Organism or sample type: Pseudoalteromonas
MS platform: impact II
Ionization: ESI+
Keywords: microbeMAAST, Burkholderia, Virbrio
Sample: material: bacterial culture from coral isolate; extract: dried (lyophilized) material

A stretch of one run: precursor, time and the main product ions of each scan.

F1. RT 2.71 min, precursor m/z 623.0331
(623.0320, 100),(558.0167, 30)
(541.0099, 8),(540.0066, 82)
(477.9900, 37),(475.9934, 30)
(457.9855, 10),(455.9882, 30)
(415.9730, 19),(413.9771, 22)
(395.9645, 6),(393.9724, 41)
(391.9755, 6),(373.9643, 8)
(371.9706, 5),(353.9590, 10)
(352.9478, 8),(351.9603, 16)
(349.9644, 7),(333.9490, 7)
(331.9545, 21),(329.9593, 7)
(311.9509, 8),(309.9511, 6)
(292.9230, 5),(291.9398, 10)
(290.9288, 10),(289.9431, 13)
(288.9330, 6),(287.9503, 10)
(274.9328, 8),(269.9372, 12)
(248.9800, 4),(227.9272, 5)
(186.9630, 5),(125.9920, 9)

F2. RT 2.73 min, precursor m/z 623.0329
(623.0319, 100),(558.0164, 32)
(541.0087, 11),(540.0067, 80)
(477.9901, 40),(475.9922, 26)
(457.9837, 10),(455.9874, 30)
(416.9619, 6),(415.9731, 26)
(413.9767, 28),(395.9662, 6)
(393.9704, 41),(391.9757, 6)
(373.9626, 6),(353.9569, 10)
(352.9447, 7),(351.9598, 19)
(349.9645, 6),(333.9490, 10)
(331.9540, 28),(329.9604, 8)
(311.9488, 7),(309.9522, 8)
(292.9222, 7),(291.9402, 11)
(290.9276, 13),(289.9430, 24)
(287.9469, 10),(274.9314, 6)
(269.9363, 12),(267.9425, 10)
(248.9807, 7),(247.9357, 5)
(245.9367, 6),(125.9914, 12)

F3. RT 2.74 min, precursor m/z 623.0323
(623.0308, 100),(558.0179, 25)
(541.0081, 10),(540.0063, 76)
(477.9894, 34),(475.9941, 27)
(457.9823, 6),(455.9875, 26)
(415.9729, 19),(413.9776, 23)
(395.9670, 7),(393.9716, 32)
(373.9649, 6),(353.9579, 10)
(351.9605, 16),(333.9510, 9)
(331.9539, 21),(329.9573, 9)
(311.9477, 7),(309.9552, 8)
(291.9390, 12),(290.9266, 7)
(289.9426, 17),(287.9469, 7)
(274.9323, 6),(269.9369, 10)
(267.9422, 7),(247.9350, 6)
(206.9713, 5),(125.9927, 15)

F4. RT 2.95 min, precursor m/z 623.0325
(623.0320, 100),(558.0165, 29)
(541.0086, 10),(540.0060, 78)
(477.9893, 45),(475.9940, 34)
(457.9863, 10),(455.9885, 26)
(415.9725, 16),(413.9785, 31)
(411.9819, 6),(395.9674, 8)
(393.9705, 49),(373.9646, 11)
(371.9662, 6),(353.9596, 10)
(351.9604, 17),(333.9484, 8)
(331.9541, 35),(329.9606, 9)
(311.9476, 8),(309.9521, 7)
(292.9247, 7),(291.9395, 11)
(290.9279, 10),(289.9444, 19)
(288.9330, 5),(287.9472, 8)
(274.9341, 7),(269.9384, 19)
(267.9408, 7),(247.9332, 7)
(186.9625, 6),(168.0023, 7)
(125.9918, 14)

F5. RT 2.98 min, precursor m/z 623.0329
(623.0320, 100),(558.0169, 29)
(540.0061, 70),(477.9893, 40)
(475.9940, 33),(457.9848, 8)
(455.9871, 27),(415.9723, 23)
(413.9771, 21),(395.9653, 8)
(393.9707, 34),(373.9637, 9)
(371.9680, 5),(354.9398, 5)
(353.9554, 9),(352.9457, 7)
(351.9609, 18),(333.9492, 10)
(331.9548, 23),(329.9582, 9)
(311.9480, 10),(291.9407, 10)
(290.9280, 8),(289.9429, 16)
(287.9478, 6),(274.9327, 7)
(269.9361, 13),(267.9412, 6)
(186.9624, 8),(168.0017, 5)
(125.9913, 10)

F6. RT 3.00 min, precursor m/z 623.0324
(623.0307, 100),(558.0177, 24)
(541.0118, 12),(540.0074, 76)
(477.9896, 49),(475.9943, 34)
(457.9833, 9),(455.9873, 30)
(415.9729, 25),(413.9763, 29)
(411.9815, 6),(395.9676, 8)
(393.9708, 47),(391.9767, 9)
(373.9635, 9),(352.9480, 7)
(351.9597, 19),(349.9646, 8)
(333.9490, 11),(331.9537, 27)
(329.9574, 10),(311.9466, 6)
(309.9524, 7),(292.9221, 8)
(291.9402, 15),(290.9280, 13)
(289.9438, 19),(288.9323, 7)
(287.9485, 10),(274.9350, 8)
(269.9372, 15),(267.9404, 9)
(248.9818, 6),(229.9215, 6)
(186.9645, 7),(125.9917, 13)

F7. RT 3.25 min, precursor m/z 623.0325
(623.0315, 100),(558.0159, 27)
(541.0101, 13),(540.0049, 76)
(477.9890, 43),(475.9953, 28)
(457.9828, 10),(455.9868, 29)
(415.9724, 22),(413.9776, 25)
(395.9667, 8),(393.9711, 41)
(391.9756, 5),(373.9699, 8)
(353.9559, 8),(352.9451, 5)
(351.9594, 18),(349.9623, 5)
(333.9500, 7),(331.9550, 22)
(329.9576, 10),(311.9486, 10)
(291.9381, 8),(290.9271, 10)
(290.0069, 6),(289.9434, 17)
(287.9486, 7),(274.9329, 5)
(269.9376, 9),(267.9409, 5)
(248.9801, 6),(186.9630, 5)
(168.0014, 5),(125.9922, 12)

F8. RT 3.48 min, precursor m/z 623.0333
(623.0309, 100),(558.0173, 32)
(541.0073, 9),(540.0063, 74)
(477.9904, 46),(475.9965, 29)
(457.9820, 9),(455.9876, 29)
(415.9727, 18),(413.9774, 30)
(395.9686, 8),(393.9712, 44)
(391.9731, 7),(373.9636, 8)
(353.9552, 10),(352.9454, 7)
(351.9611, 21),(349.9659, 8)
(333.9480, 9),(331.9544, 32)
(329.9591, 8),(311.9471, 9)
(292.9235, 7),(291.9396, 14)
(290.9286, 12),(289.9424, 18)
(287.9467, 8),(269.9370, 11)
(267.9420, 7),(248.9838, 8)
(245.9371, 6),(186.9632, 7)
(125.9915, 8)

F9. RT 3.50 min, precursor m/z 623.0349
(623.0316, 100),(558.0172, 33)
(541.0085, 10),(540.0060, 85)
(477.9894, 49),(475.9944, 36)
(457.9847, 9),(455.9872, 30)
(415.9725, 20),(413.9778, 29)
(393.9701, 43),(373.9631, 9)
(353.9557, 11),(351.9594, 22)
(333.9500, 10),(331.9538, 25)
(329.9582, 9),(311.9479, 6)
(292.9219, 6),(291.9377, 12)
(290.9266, 13),(289.9430, 16)
(287.9465, 10),(269.9362, 13)
(267.9425, 6),(227.9263, 5)
(186.9638, 6),(168.0015, 5)
(125.9913, 10)

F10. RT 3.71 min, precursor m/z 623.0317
(623.0319, 100),(558.0157, 23)
(541.0081, 8),(540.0067, 68)
(477.9903, 43),(475.9944, 30)
(457.9836, 10),(455.9874, 24)
(415.9728, 20),(413.9780, 27)
(411.9813, 6),(395.9678, 9)
(393.9709, 41),(391.9771, 6)
(373.9658, 11),(353.9568, 9)
(352.9426, 5),(351.9594, 20)
(349.9650, 6),(333.9500, 7)
(331.9543, 23),(329.9583, 7)
(311.9477, 8),(309.9545, 6)
(292.9228, 7),(291.9389, 9)
(290.9287, 10),(289.9450, 16)
(287.9478, 7),(274.9329, 7)
(269.9368, 11),(267.9423, 6)
(248.9797, 6),(245.9359, 5)
(186.9641, 5),(125.9916, 11)

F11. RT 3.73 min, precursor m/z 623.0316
(623.0322, 100),(558.0175, 31)
(541.0100, 11),(540.0066, 88)
(477.9897, 46),(475.9948, 34)
(457.9839, 9),(455.9872, 32)
(415.9725, 22),(413.9781, 30)
(411.9825, 7),(393.9709, 47)
(391.9770, 7),(373.9627, 8)
(353.9582, 11),(352.9519, 9)
(351.9611, 22),(349.9645, 6)
(333.9512, 9),(331.9542, 32)
(329.9573, 12),(311.9466, 10)
(309.9529, 10),(292.9252, 7)
(291.9389, 10),(290.9278, 9)
(289.9435, 21),(287.9497, 5)
(274.9322, 11),(269.9367, 19)
(267.9420, 8),(247.9330, 7)
(229.9221, 6),(186.9627, 6)
(168.0025, 7),(125.9910, 13)

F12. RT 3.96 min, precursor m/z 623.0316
(623.0312, 100),(558.0171, 33)
(540.0054, 84),(477.9905, 45)
(475.9951, 34),(457.9856, 12)
(455.9879, 33),(415.9728, 20)
(413.9778, 27),(393.9711, 46)
(391.9759, 6),(373.9667, 9)
(371.9673, 6),(353.9557, 12)
(352.9433, 10),(351.9599, 16)
(333.9476, 9),(332.9431, 8)
(331.9543, 29),(329.9589, 10)
(309.9538, 8),(291.9397, 11)
(290.9273, 11),(289.9428, 21)
(287.9470, 11),(274.9335, 9)
(269.9375, 13),(267.9409, 7)
(247.9325, 8),(186.9627, 6)
(125.9913, 12)

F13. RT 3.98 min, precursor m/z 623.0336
(623.0324, 100),(558.0144, 24)
(541.0098, 8),(540.0058, 74)
(477.9904, 33),(475.9942, 30)
(457.9810, 8),(455.9882, 26)
(415.9723, 18),(413.9774, 21)
(395.9670, 7),(393.9708, 37)
(391.9762, 6),(373.9669, 9)
(353.9554, 9),(351.9599, 16)
(333.9499, 8),(331.9535, 28)
(329.9572, 9),(311.9514, 7)
(309.9515, 5),(292.9214, 5)
(291.9411, 10),(290.9282, 7)
(289.9436, 16),(287.9490, 8)
(269.9367, 13),(248.9805, 5)
(248.9168, 5),(245.9361, 5)
(204.9734, 4),(186.9641, 6)
(125.9920, 14)

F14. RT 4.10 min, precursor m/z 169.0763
(169.0762, 100),(115.0543, 15)

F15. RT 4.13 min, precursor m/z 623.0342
(623.0312, 100),(558.0182, 30)
(540.0072, 75),(477.9890, 42)
(475.9943, 30),(457.9798, 8)
(455.9878, 26),(415.9722, 18)
(413.9781, 28),(395.9670, 7)
(393.9708, 43),(373.9661, 8)
(351.9607, 23),(349.9633, 6)
(333.9466, 8),(331.9547, 21)
(311.9486, 5),(292.9222, 6)
(291.9399, 9),(290.9267, 10)
(289.9426, 18),(287.9466, 7)
(274.9346, 6),(269.9388, 13)
(248.9816, 6),(125.9913, 12)

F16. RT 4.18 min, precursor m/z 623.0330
(623.0317, 100),(558.0164, 25)
(541.0134, 11),(540.0054, 66)
(477.9893, 41),(475.9945, 27)
(457.9826, 9),(455.9874, 26)
(415.9732, 21),(413.9767, 29)
(395.9652, 8),(393.9714, 39)
(391.9715, 6),(373.9655, 8)
(353.9581, 8),(351.9610, 19)
(333.9482, 9),(331.9534, 28)
(329.9584, 9),(311.9482, 7)
(309.9538, 6),(291.9394, 9)
(290.9270, 11),(289.9425, 15)
(288.9307, 5),(287.9483, 8)
(269.9358, 11),(267.9429, 8)
(248.9803, 6),(206.9695, 6)
(186.9631, 6),(125.9916, 12)

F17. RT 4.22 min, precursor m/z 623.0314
(623.0317, 100),(558.0178, 30)
(541.0081, 9),(540.0063, 81)
(478.9891, 8),(477.9890, 44)
(475.9955, 33),(457.9872, 8)
(455.9887, 31),(415.9735, 18)
(413.9770, 25),(395.9632, 8)
(393.9706, 43),(373.9628, 10)
(353.9548, 10),(352.9453, 7)
(351.9599, 19),(349.9656, 7)
(333.9501, 8),(331.9541, 29)
(329.9575, 11),(311.9471, 13)
(309.9508, 11),(291.9380, 14)
(290.9260, 14),(289.9432, 21)
(287.9480, 8),(274.9332, 8)
(269.9382, 12),(267.9431, 6)
(125.9913, 18)

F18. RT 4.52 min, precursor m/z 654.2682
(654.2652, 100),(314.1738, 6)
(244.1296, 11),(70.0641, 5)

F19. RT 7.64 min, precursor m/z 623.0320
(623.0306, 100),(558.0164, 27)
(541.0084, 11),(540.0053, 79)
(477.9898, 44),(475.9941, 36)
(457.9852, 10),(455.9886, 27)
(415.9712, 18),(413.9758, 25)
(395.9669, 8),(393.9706, 46)
(353.9571, 13),(351.9607, 19)
(331.9546, 34),(291.9378, 9)
(290.9274, 10),(289.9420, 17)
(287.9470, 7),(274.9315, 9)
(269.9384, 12),(267.9404, 8)
(229.1546, 8),(125.9916, 9)

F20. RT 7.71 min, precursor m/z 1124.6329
(1124.6326, 100),(928.4945, 4)
(927.4992, 22),(926.4961, 37)
(782.4610, 7),(781.4604, 12)
(682.3926, 3),(653.3975, 2)
(584.3264, 7),(583.3244, 19)
(472.2917, 3),(472.2395, 4)
(456.2671, 2),(455.2653, 9)
(344.1826, 7),(342.1823, 7)
(199.1449, 3),(120.0806, 2)

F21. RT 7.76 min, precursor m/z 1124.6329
(1124.6312, 100),(928.5032, 5)
(927.4977, 18),(926.4949, 33)
(909.4702, 1),(783.4651, 2)
(782.4626, 6),(781.4586, 12)
(682.3907, 3),(654.4036, 2)
(653.4018, 3),(585.3311, 2)
(584.3260, 8),(583.3237, 28)
(555.3331, 2),(554.3323, 1)
(486.2696, 2),(473.2427, 1)
(472.2904, 3),(472.2401, 5)
(456.2693, 3),(455.2651, 10)
(455.2245, 2),(454.2293, 4)
(427.2706, 2),(359.2069, 2)
(345.1853, 1),(344.1819, 10)
(343.1834, 2),(342.1810, 9)
(296.1970, 2),(247.1306, 1)
(229.1184, 2),(227.1028, 1)
(199.1445, 3),(70.0644, 1)

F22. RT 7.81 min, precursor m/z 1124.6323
(1124.6327, 100),(928.4999, 5)
(927.4976, 18),(926.4962, 36)
(909.4717, 1),(783.4611, 1)
(782.4660, 5),(781.4597, 13)
(683.3967, 1),(682.3920, 3)
(654.4052, 1),(653.4015, 4)
(585.3283, 2),(584.3274, 8)
(583.3240, 25),(555.3315, 2)
(486.2714, 3),(473.2469, 1)
(472.2908, 3),(472.2406, 6)
(456.2697, 2),(455.2656, 11)
(455.2235, 2),(454.2305, 3)
(427.2699, 1),(359.2078, 1)
(345.1854, 2),(344.1824, 11)
(343.1849, 2),(342.1817, 9)
(314.1859, 1),(296.1981, 2)
(247.1300, 1),(229.1191, 1)
(199.1456, 2),(70.0654, 1)

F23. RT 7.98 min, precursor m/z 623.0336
(623.0314, 100),(558.0183, 22)
(541.0111, 10),(540.0054, 69)
(477.9898, 41),(475.9937, 28)
(457.9825, 7),(455.9881, 23)
(415.9713, 18),(413.9766, 22)
(393.9709, 33),(373.9651, 7)
(353.9550, 7),(352.9431, 5)
(351.9601, 16),(331.9547, 19)
(329.9569, 6),(311.9482, 7)
(291.9386, 8),(290.9270, 10)
(289.9437, 16),(287.9481, 7)
(274.9323, 7),(269.9379, 11)
(230.1139, 10),(125.9918, 10)
(70.0643, 7)

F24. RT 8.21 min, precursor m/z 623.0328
(623.0305, 100),(558.0164, 28)
(541.0103, 11),(540.0068, 80)
(477.9904, 44),(475.9936, 35)
(455.9874, 31),(415.9754, 21)
(413.9766, 30),(393.9716, 45)
(373.9656, 8),(353.9557, 11)
(352.9458, 8),(351.9602, 25)
(349.9666, 8),(333.9507, 11)
(331.9541, 29),(329.9569, 7)
(311.9477, 8),(309.9535, 8)
(291.9395, 7),(290.9273, 16)
(289.9435, 23),(287.9479, 9)
(269.9386, 17),(247.9333, 5)
(186.9635, 6),(125.9925, 13)
(70.0646, 9)

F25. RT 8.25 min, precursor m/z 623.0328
(623.0327, 100),(558.0169, 26)
(541.0109, 9),(540.0064, 73)
(477.9898, 45),(475.9944, 30)
(457.9828, 8),(455.9885, 32)
(415.9741, 22),(413.9761, 30)
(395.9690, 7),(393.9711, 44)
(373.9631, 9),(353.9570, 9)
(351.9614, 19),(333.9497, 8)
(331.9542, 26),(329.9584, 10)
(291.9396, 12),(290.9287, 10)
(289.9446, 19),(287.9500, 10)
(274.9321, 7),(269.9367, 14)
(267.9409, 6),(248.9794, 7)
(125.9924, 14)

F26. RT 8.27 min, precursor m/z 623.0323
(623.0312, 100),(558.0159, 31)
(541.0112, 10),(540.0070, 75)
(477.9893, 46),(475.9950, 35)
(457.9822, 9),(455.9873, 29)
(415.9719, 20),(413.9762, 30)
(395.9680, 9),(393.9707, 43)
(373.9628, 8),(353.9567, 12)
(351.9616, 18),(333.9493, 9)
(331.9547, 30),(329.9605, 11)
(311.9482, 8),(309.9491, 6)
(291.9388, 12),(290.9278, 13)
(289.9427, 17),(287.9478, 11)
(274.9321, 9),(269.9391, 14)
(267.9420, 6),(186.9631, 8)
(125.9919, 10)

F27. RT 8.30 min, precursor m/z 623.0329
(623.0319, 100),(558.0169, 25)
(540.0056, 68),(477.9900, 43)
(475.9942, 27),(457.9837, 8)
(455.9889, 23),(415.9747, 20)
(413.9770, 25),(393.9716, 33)
(391.9741, 6),(353.9554, 9)
(351.9607, 13),(333.9494, 7)
(331.9547, 23),(329.9557, 7)
(311.9474, 6),(291.9374, 11)
(290.9266, 6),(289.9436, 15)
(287.9458, 6),(274.9321, 7)
(269.9368, 10),(245.9358, 6)
(186.9633, 6),(125.9917, 7)

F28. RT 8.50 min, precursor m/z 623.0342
(623.0312, 100),(558.0162, 29)
(541.0109, 9),(540.0061, 78)
(477.9901, 36),(475.9942, 35)
(457.9842, 11),(455.9879, 24)
(415.9709, 20),(413.9784, 25)
(393.9700, 41),(353.9544, 11)
(351.9597, 18),(333.9487, 9)
(331.9539, 25),(329.9577, 10)
(291.9401, 11),(290.9270, 8)
(289.9427, 23),(287.9468, 10)
(274.9329, 8),(269.9370, 12)
(267.9418, 8),(125.9912, 13)

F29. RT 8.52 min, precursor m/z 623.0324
(623.0317, 99),(558.0165, 36)
(541.0090, 8),(540.0065, 100)
(477.9893, 58),(475.9947, 47)
(457.9830, 9),(455.9884, 39)
(415.9740, 28),(413.9785, 40)
(395.9700, 12),(393.9711, 56)
(391.9776, 10),(373.9643, 11)
(371.9679, 7),(353.9553, 15)
(352.9477, 9),(351.9600, 29)
(333.9502, 11),(331.9542, 34)
(329.9580, 10),(311.9477, 10)
(309.9518, 10),(292.9245, 7)
(291.9398, 17),(290.9271, 17)
(289.9438, 31),(287.9472, 11)
(274.9322, 11),(269.9385, 19)
(267.9433, 11),(248.9792, 6)
(247.9328, 8),(186.9635, 6)
(125.9920, 16),(70.0653, 9)

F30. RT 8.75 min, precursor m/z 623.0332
(623.0302, 100),(558.0172, 28)
(541.0099, 11),(540.0058, 74)
(477.9890, 40),(475.9930, 31)
(455.9887, 23),(415.9754, 20)
(413.9766, 20),(395.9673, 7)
(393.9718, 40),(373.9628, 9)
(353.9549, 9),(351.9601, 15)
(333.9500, 11),(331.9539, 33)
(311.9491, 7),(309.9520, 6)
(292.9225, 8),(291.9406, 11)
(290.9283, 10),(289.9452, 15)
(274.9328, 7),(269.9377, 11)
(247.9328, 7),(186.9636, 6)
(125.9917, 11)
